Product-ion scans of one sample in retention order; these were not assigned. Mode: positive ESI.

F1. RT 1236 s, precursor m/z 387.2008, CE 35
[373.3864,5]; [371.9643,100]; [371.1457,23]; [368.8896,61]; [368.2829,12]; [355.8275,47]; [353.9631,73]; [352.9290,8]; [350.9723,77]; [340.0740,10]; [339.0111,11].

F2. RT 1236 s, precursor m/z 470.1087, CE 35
[452.1105,9]; [380.0856,100]; [348.1139,22]; [340.8957,10]; [251.1344,10]; [219.1602,8].

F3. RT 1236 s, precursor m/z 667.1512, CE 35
[463.0692,100]; [287.1259,26].

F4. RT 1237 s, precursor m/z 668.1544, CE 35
[491.0711,5]; [464.0547,52]; [463.0541,100]; [288.1295,12]; [287.0702,27].

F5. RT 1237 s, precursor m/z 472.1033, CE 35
[454.0061,14]; [382.0514,100]; [381.1003,17]; [380.0959,47]; [350.1695,12]; [349.2955,4]; [348.1921,22]; [342.9079,11]; [342.0793,4]; [253.0663,8]; [251.0992,7]; [219.1159,9]; [217.0713,4].

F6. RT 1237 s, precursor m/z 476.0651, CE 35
[413.0056,100].

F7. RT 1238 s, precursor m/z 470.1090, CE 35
[452.0315,24]; [380.0616,100]; [348.1044,22]; [340.8617,13]; [251.0407,13]; [219.1241,7].

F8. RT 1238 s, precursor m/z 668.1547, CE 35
[491.0429,5]; [464.0870,56]; [463.0875,100]; [288.1319,12]; [287.1174,27].

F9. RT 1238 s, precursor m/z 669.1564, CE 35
[492.0815,4]; [465.1145,100]; [464.0303,91]; [463.0978,54]; [289.1850,14]; [288.1249,21]; [287.1562,31].

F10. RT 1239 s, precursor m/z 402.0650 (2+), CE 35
[392.8849,11]; [387.0735,23]; [386.0758,56]; [384.1802,70]; [383.5630,30]; [380.7691,8]; [378.4850,11]; [372.7297,7]; [370.1828,9]; [366.1980,18]; [360.1067,31]; [358.1330,44]; [355.9619,12]; [344.0986,14]; [343.1979,19]; [342.0842,38]; [341.2300,12]; [340.4425,9]; [338.0276,8]; [329.8799,9]; [328.1639,10]; [327.0520,100]; [315.9975,19]; [315.1049,14]; [310.0567,86]; [302.0125,15]; [291.5003,11]; [290.2453,8]; [284.2515,12]; [282.1015,7]; [272.9841,8]; [270.0020,8]; [239.2158,10]; [225.1547,9]; [207.2495,10]; [190.2325,6].

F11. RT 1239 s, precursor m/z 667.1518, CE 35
[463.0144,100]; [287.0469,28].

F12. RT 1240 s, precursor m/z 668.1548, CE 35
[464.1082,41]; [463.0447,100]; [288.1803,8]; [287.0931,25].

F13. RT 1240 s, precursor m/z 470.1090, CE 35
[452.0816,64]; [380.0199,100]; [348.1008,20]; [340.7457,11]; [251.1259,11]; [219.1294,7].

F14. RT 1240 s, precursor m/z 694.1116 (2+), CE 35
[1182.6447,100]; [1180.8728,7]; [1006.9820,9]; [1006.1042,6]; [978.9260,22]; [978.2083,4]; [924.8929,17]; [924.1011,4]; [802.9534,6]; [721.0515,19]; [720.3862,9]; [666.8802,9]; [545.0032,14]; [463.1890,34]; [287.1553,18].

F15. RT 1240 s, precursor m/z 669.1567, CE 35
[492.0960,4]; [465.1971,57]; [464.1335,100]; [463.1348,46]; [289.1277,7]; [288.1553,17]; [287.1310,22].

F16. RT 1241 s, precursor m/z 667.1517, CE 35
[463.1057,100]; [287.0576,27].

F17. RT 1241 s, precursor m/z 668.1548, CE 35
[491.0560,5]; [464.0153,36]; [463.0417,100]; [288.0256,8]; [287.1068,28].

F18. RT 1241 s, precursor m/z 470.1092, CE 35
[452.0026,100]; [380.1169,91]; [348.1589,23]; [340.9830,11]; [340.2964,5]; [251.1148,11]; [219.1819,7].

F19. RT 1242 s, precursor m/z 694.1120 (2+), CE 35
[1182.9492,100]; [1182.1686,36]; [1180.6763,8]; [1006.7344,18]; [1005.5788,6]; [978.9648,27]; [978.2534,12]; [924.9581,22]; [923.8847,7]; [802.9465,6]; [720.9748,38]; [719.9817,8]; [666.8239,15]; [605.8661,7]; [545.0291,22]; [544.1107,5]; [490.8969,4]; [463.0138,61]; [287.0443,30].

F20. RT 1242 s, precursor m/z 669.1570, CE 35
[492.0382,6]; [465.1142,55]; [464.1395,100]; [463.1777,54]; [289.1862,8]; [288.1426,19]; [287.0798,24].

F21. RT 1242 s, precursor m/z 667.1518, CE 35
[463.0634,100]; [287.0970,28].

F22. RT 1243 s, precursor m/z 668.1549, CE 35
[491.0811,4]; [464.0497,44]; [463.0457,100]; [288.1348,9]; [287.0635,28].

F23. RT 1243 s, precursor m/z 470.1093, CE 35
[451.9929,84]; [380.0279,100]; [348.0717,22]; [340.7206,17]; [251.1284,14]; [219.0879,9]; [217.1140,4].

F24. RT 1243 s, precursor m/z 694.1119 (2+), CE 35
[1182.7867,100]; [1181.8505,19]; [1180.7070,4]; [1006.8794,16]; [979.0183,21]; [924.8792,24]; [803.1816,5]; [721.0490,26]; [720.1906,9]; [666.7841,11]; [642.8467,4]; [545.0469,21]; [544.0868,6]; [463.0383,46]; [287.1552,29].

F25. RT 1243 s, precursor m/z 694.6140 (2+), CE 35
[1183.9330,40]; [1182.8706,100]; [1182.2500,11]; [1006.8386,14]; [979.9276,8]; [978.8504,27]; [925.9255,6]; [924.8596,25]; [924.0862,4]; [802.9217,6]; [722.0480,8]; [720.8818,31]; [666.8364,13]; [546.1307,6]; [545.0993,19]; [464.1353,6]; [463.0701,52]; [287.0909,28].

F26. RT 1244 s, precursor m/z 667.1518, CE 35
[463.1033,100]; [287.0960,26].

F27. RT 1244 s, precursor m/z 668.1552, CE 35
[491.0801,5]; [464.0389,47]; [463.0820,100]; [288.1692,10]; [287.0740,27].

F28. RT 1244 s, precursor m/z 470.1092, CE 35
[452.0952,48]; [380.0765,100]; [348.1580,21]; [340.8527,16]; [251.1472,11]; [219.2273,8].

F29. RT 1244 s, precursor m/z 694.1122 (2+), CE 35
[1182.8688,100]; [1182.1130,24]; [1181.2092,4]; [1006.8747,19]; [1005.8091,9]; [978.9070,29]; [978.1916,7]; [924.8162,19]; [924.1589,4]; [802.7538,7]; [720.9889,31]; [720.0959,10]; [666.8671,10]; [642.9222,5]; [545.1447,25]; [544.2040,7]; [491.0109,5]; [463.1041,54]; [287.1525,32].

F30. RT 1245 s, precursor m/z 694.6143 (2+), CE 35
[1183.9329,43]; [1182.8311,100]; [1006.7669,15]; [979.9017,9]; [978.8934,29]; [925.8137,6]; [924.8527,19]; [802.8613,6]; [722.0309,8]; [720.9549,29]; [666.9103,13]; [643.0728,5]; [606.2109,4]; [545.0664,23]; [464.1011,8]; [463.0644,46]; [287.0927,23].

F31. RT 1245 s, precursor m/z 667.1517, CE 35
[463.0784,100]; [287.0533,26].

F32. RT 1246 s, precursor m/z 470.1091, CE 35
[452.0337,26]; [380.0704,100]; [348.1010,24]; [341.0424,13]; [251.0746,12]; [219.0830,9].

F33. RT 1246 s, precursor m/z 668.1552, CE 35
[491.0917,5]; [464.0671,36]; [463.0927,100]; [288.1241,8]; [287.1078,25].

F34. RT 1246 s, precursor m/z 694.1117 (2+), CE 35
[1182.8842,100]; [1182.2760,52]; [1180.8545,9]; [1006.9207,20]; [1006.2776,6]; [978.9465,34]; [925.0063,33]; [924.3172,7]; [803.0392,7]; [721.0856,37]; [720.2196,6]; [667.0264,10]; [643.0275,6]; [545.0604,24]; [544.1730,6]; [490.9778,4]; [463.1589,64]; [287.0575,33].

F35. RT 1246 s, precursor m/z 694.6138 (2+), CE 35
[1183.9417,30]; [1182.7688,100]; [1006.9039,12]; [980.0079,7]; [978.9036,20]; [925.8491,5]; [924.8613,22]; [802.9716,4]; [722.0311,8]; [721.0049,22]; [720.3973,7]; [666.8359,10]; [642.9718,5]; [544.9555,17]; [464.0728,5]; [463.0444,40]; [287.0367,21].

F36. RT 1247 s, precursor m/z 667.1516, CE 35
[463.0510,100]; [287.1005,26].

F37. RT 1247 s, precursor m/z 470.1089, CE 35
[452.0116,15]; [380.0286,100]; [348.1017,22]; [340.8372,14]; [251.0525,12]; [219.1768,7].

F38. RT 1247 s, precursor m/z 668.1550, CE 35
[490.9810,5]; [464.1277,44]; [463.0455,100]; [288.0725,8]; [287.0586,28].

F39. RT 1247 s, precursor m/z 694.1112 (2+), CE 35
[1182.8986,100]; [1181.9663,22]; [1006.8994,15]; [1005.9922,8]; [978.8753,23]; [978.0967,5]; [924.8708,24]; [924.1430,6]; [802.8871,8]; [721.1431,21]; [720.4318,10]; [666.8481,12]; [545.1049,16]; [544.2049,7]; [462.9886,42]; [287.0812,29].

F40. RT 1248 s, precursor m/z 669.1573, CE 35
[493.0823,4]; [465.0286,100]; [464.0403,76]; [463.0562,43]; [289.1600,14]; [288.1015,18]; [287.1720,30].

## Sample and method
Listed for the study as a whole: Allium tuberosum, Allium fistulosum x Allium tuberosum, Allium fistulosum, blank sample
Mass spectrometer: LTQ-FT (Thermo Fisher Scientific)
Sample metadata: organism: Allium fistulosum; tissue: leaf; cultivar: Nissatonegi
Dataset: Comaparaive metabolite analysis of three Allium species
